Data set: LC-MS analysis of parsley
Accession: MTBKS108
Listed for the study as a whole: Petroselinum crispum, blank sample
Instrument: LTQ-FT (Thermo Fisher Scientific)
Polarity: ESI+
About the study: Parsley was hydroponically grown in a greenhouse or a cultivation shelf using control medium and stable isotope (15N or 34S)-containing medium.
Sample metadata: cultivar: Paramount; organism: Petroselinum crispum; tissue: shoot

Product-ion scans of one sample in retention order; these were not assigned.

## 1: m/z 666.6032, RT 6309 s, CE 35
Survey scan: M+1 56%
BIG PEAKS (over 33%): 625.0531; 648.0233; 649.0040 | MID-SIZE PEAKS (8 to 33%): 410.2053; 427.9329; 443.8986; 444.9758; 471.2665; 485.1827; 612.7448; 622.6766; 623.4123; 629.8694; 636.8327; 638.4088; 639.3975; 642.3780; 643.0477; 650.0772; 651.3665; 652.3223; 657.2287

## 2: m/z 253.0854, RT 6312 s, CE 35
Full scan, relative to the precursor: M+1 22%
BIG PEAKS (over 33%): 150.9592; 211.9268; 225.0828 | MID-SIZE PEAKS (8 to 33%): 129.0089; 197.1760; 207.0087; 209.1370; 210.1425; 211.1926; 212.9661; 224.0524; 226.1203; 235.0878; 236.1992; 238.1725 | SMALL PEAKS (up to 8%): 152.1008; 164.9442; 167.0938; 185.1454; 195.2190; 230.8154; 251.1526

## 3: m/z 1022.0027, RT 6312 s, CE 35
BIG PEAKS (over 33%): 890.0729 | MID-SIZE PEAKS (8 to 33%): 678.1928; 778.0920; 779.0603; 790.1073; 891.1497 | SMALL PEAKS (up to 8%): 546.1460; 566.1519; 666.0757; 667.1461; 679.2157; 758.1743; 791.1548; 870.0706

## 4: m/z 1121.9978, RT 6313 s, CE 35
BIG PEAKS (over 33%): 990.0107 | MID-SIZE PEAKS (8 to 33%): 758.1238; 765.9882; 767.2159; 778.0178; 779.2808; 790.2437; 858.1792; 878.1171; 890.2200; 891.0583; 978.4764 | SMALL PEAKS (up to 8%): 556.2767; 645.4155; 666.0859; 674.9879; 746.2051; 856.0833; 970.1758; 990.8431; 1091.1099; 1104.2910

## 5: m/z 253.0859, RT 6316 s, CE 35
BIG PEAKS (over 33%): 151.0152; 211.7949; 225.1135; 234.8498 | MID-SIZE PEAKS (8 to 33%): 152.0423; 196.9666; 209.1301; 210.0311; 212.9192; 224.0021; 226.2183; 229.8240; 237.0274; 238.0460; 243.8076 | SMALL PEAKS (up to 8%): 129.0126; 132.9800; 174.9861; 183.1752; 193.0953; 223.0036; 235.9657

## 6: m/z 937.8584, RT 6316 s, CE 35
BIG PEAKS (over 33%): 417.4013; 791.6507; 871.3762; 914.9732; 918.1647 | MID-SIZE PEAKS (8 to 33%): 430.9695; 639.6480; 669.3252; 673.8047; 685.3521; 723.0280; 735.9016; 773.2747; 886.1611; 890.4909; 893.5876; 900.3780; 917.0977; 919.6707; 920.7331; 922.7803; 929.5642

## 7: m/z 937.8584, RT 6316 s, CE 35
BIG PEAKS (over 33%): 417.1309; 418.2945; 685.7620; 813.7649; 865.2398; 894.6273; 895.6855; 910.6517; 920.4223 | MID-SIZE PEAKS (8 to 33%): 447.4677; 475.3372; 621.2546; 712.8091; 727.4384; 840.4851; 858.4958; 892.0419; 897.1060; 917.0212; 918.4062; 924.6589; 935.9174

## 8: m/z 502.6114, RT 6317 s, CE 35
BIG PEAKS (over 33%): 458.0153; 460.9355; 461.7810; 475.1546; 484.5230; 485.3732; 487.1052 | MID-SIZE PEAKS (8 to 33%): 395.3380; 397.8195; 412.2451; 430.3963; 459.0688; 469.9262; 471.0362; 474.3235; 479.0005; 481.3496; 482.0683; 483.7886; 486.1696; 490.4997; 493.7735

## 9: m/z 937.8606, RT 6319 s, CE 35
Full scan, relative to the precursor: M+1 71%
BIG PEAKS (over 33%): 417.2941; 889.9988; 893.3640 | MID-SIZE PEAKS (8 to 33%): 431.0982; 435.0126; 622.7344; 648.1861; 653.4463; 688.9183; 834.5298; 841.5869; 847.9222; 848.5916; 875.4820; 892.3029; 896.4830; 911.5378; 914.1846; 916.1890; 920.8262; 921.9426; 923.4999

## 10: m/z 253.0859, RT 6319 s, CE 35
BIG PEAKS (over 33%): 151.0370; 211.9003; 225.0761; 234.8170 | MID-SIZE PEAKS (8 to 33%): 197.0182; 209.0884; 211.1231; 224.0010; 235.8193; 238.0608 | SMALL PEAKS (up to 8%): 129.0558; 152.0406; 161.0204; 179.1627; 184.8469; 206.9225; 210.1150; 212.8122; 226.1102; 229.9215; 237.1578; 238.9197

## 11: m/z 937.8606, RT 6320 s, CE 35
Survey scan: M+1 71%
BIG PEAKS (over 33%): 417.1501; 431.4126 | MID-SIZE PEAKS (8 to 33%): 347.1257; 418.3509; 448.8030; 685.5680; 764.6620; 799.2943; 835.4827; 856.6656; 862.2233; 864.3981; 865.3061; 880.1058; 890.5658; 895.1325; 897.7646; 911.4204; 917.9430; 920.5470; 924.3840; 931.3975

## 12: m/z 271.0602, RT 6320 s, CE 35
BIG PEAKS (over 33%): 230.8717; 252.9597 | MID-SIZE PEAKS (8 to 33%): 152.9742; 229.9144; 239.0733; 239.8953; 243.0528; 247.9307; 250.9269; 255.1521 | SMALL PEAKS (up to 8%): 203.0779; 214.1369; 215.2459; 218.8274; 224.9662; 226.2853; 226.9599; 240.9255; 242.0459; 251.7220; 256.0945; 269.0167

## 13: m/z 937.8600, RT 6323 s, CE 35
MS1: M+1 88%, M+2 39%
BIG PEAKS (over 33%): 417.2310; 431.0402; 893.4519; 903.2585; 910.7167; 917.8881; 922.8005; 923.8499 | MID-SIZE PEAKS (8 to 33%): 429.3386; 433.1993; 649.1210; 843.6024; 851.3606; 863.8633; 891.8318; 896.3746; 899.8437; 907.6462; 915.4135; 918.5904; 919.4897; 929.3785

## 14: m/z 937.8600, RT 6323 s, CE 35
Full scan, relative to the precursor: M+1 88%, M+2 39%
BIG PEAKS (over 33%): 417.0822; 431.0264; 685.6298; 894.4944; 920.8120; 924.4898; 931.1689 | MID-SIZE PEAKS (8 to 33%): 418.1846; 435.1922; 684.9377; 686.9599; 706.0632; 732.6816; 850.2952; 866.5238; 889.0385; 892.1591; 893.6675; 897.5151; 902.0234; 903.6409; 916.3829

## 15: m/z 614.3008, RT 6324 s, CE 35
BIG PEAKS (over 33%): 524.0508; 576.9116; 593.4085; 595.6182; 596.6824; 600.8773; 612.5288 | MID-SIZE PEAKS (8 to 33%): 287.9969; 383.2350; 467.1016; 514.9789; 566.1408; 568.6783; 570.1832; 572.5919; 578.1786; 584.0082; 585.5082; 592.2720; 594.3555; 603.9905; 604.6755

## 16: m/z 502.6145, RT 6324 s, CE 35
BIG PEAKS (over 33%): 281.1486; 415.0553; 458.8878; 484.3358; 486.1517; 487.0909; 493.3268 | MID-SIZE PEAKS (8 to 33%): 298.7893; 340.7287; 458.1649; 461.0015; 461.6656; 470.9228; 472.0128; 474.3966; 475.1299; 479.1751; 480.1757; 485.3187; 488.0143; 489.8084; 494.7481

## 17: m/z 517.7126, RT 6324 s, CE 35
BIG PEAKS (over 33%): 178.9002; 473.8126; 474.8043; 476.9917; 489.2263; 499.4955; 502.2988; 503.1603; 509.0370 | MID-SIZE PEAKS (8 to 33%): 194.9298; 221.0952; 223.1514; 249.1753; 423.9093; 482.3525; 485.5322; 487.3023; 490.0021; 495.0944; 496.8981; 500.8511; 501.5126

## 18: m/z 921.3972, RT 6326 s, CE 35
BIG PEAKS (over 33%): 790.2009 | MID-SIZE PEAKS (8 to 33%): 678.0501; 747.1031; 770.0795; 873.6728; 876.9478; 890.0444; 906.8323 | SMALL PEAKS (up to 8%): 433.8706; 567.4633; 578.1237; 608.0659; 623.2123; 657.8618; 832.3231; 844.6611; 877.7595; 884.3163; 885.7476; 896.9892; 898.8295; 907.5544

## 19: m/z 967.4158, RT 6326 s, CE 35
BIG PEAKS (over 33%): 867.6189; 949.2444 | MID-SIZE PEAKS (8 to 33%): 814.8112; 905.6832; 908.1667; 911.0025; 938.1953; 953.4734

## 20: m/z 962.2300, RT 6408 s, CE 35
BIG PEAKS (over 33%): 888.9851; 916.3130; 917.7612; 946.7781 | MID-SIZE PEAKS (8 to 33%): 327.1552; 813.6586; 849.4451; 856.7863; 862.6700; 887.7979; 895.1036; 899.4328; 907.3317; 919.1512; 920.4755; 926.7605; 930.8266; 936.3209; 940.1642; 944.4892; 947.4966; 948.3477
